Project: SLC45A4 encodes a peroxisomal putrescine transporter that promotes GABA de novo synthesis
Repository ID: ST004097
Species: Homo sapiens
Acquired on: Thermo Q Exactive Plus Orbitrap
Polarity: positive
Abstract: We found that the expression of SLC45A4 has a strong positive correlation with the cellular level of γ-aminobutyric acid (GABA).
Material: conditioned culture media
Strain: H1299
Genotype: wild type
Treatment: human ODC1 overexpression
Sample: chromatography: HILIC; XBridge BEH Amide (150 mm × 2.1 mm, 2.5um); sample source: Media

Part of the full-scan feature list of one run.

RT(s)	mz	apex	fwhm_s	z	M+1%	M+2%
195	228.098	5.9e4	12	-	-	-
195	338.050	1.6e5	13	-	-	-
195	340.048	1.3e5	15	-	-	-
195	554.058	6.1e4	15	-	-	-
196	553.059	8.1e4	13	-	-	-
196	177.044	4.5e4	13	-	-	-
196	393.051	4.4e4	13	-	-	-
196	336.053	8.2e4	12	-	-	-
196	448.051	5.9e4	19	-	-	-
196	342.044	5.5e4	12	-	-	-
196	252.171	5.3e4	18	-	-	-
197	551.062	5.0e4	15	-	-	-
198	707.076	9.4e4	18	-	-	-
199	113.054	4.7e4	22	-	-	-
199	710.071	4.7e4	14	-	-	-
200	499.057	5.2e4	17	-	-	-
200	227.960	5.0e4	31	-	-	-
201	573.912	8.1e4	7	-	-	-
201	512.896	7.4e4	6	-	-	-
201	611.935	5.5e4	4	-	-	-
201	107.071	4.4e4	16	-	-	-
201	84.056	4.4e4	27	-	-	-
202	210.080	1.4e5	16	-	-	-
202	158.067	5.7e4	21	-	-	-
202	158.981	4.6e4	25	-	-	-
203	591.938	1.8e5	7	1	32	53
203	550.915	1.8e5	7	-	-	-
203	574.912	1.7e5	7	1	33	-
203	156.984	1.3e5	27	-	-	-
203	478.860	1.3e5	5	-	-	-
203	250.057	1.2e5	21	-	-	-
203	612.943	1.2e5	7	1	54	-
203	567.942	1.1e5	7	-	-	-
203	533.886	9.2e4	7	-	-	-
203	495.869	6.8e4	7	-	-	-
203	172.097	4.8e4	24	-	-	-
203	253.128	4.6e4	48	-	-	-
203	156.040	1.9e5	29	-	-	-
203	198.011	1.8e5	29	-	-	-
203	138.030	1.7e5	22	-	-	-
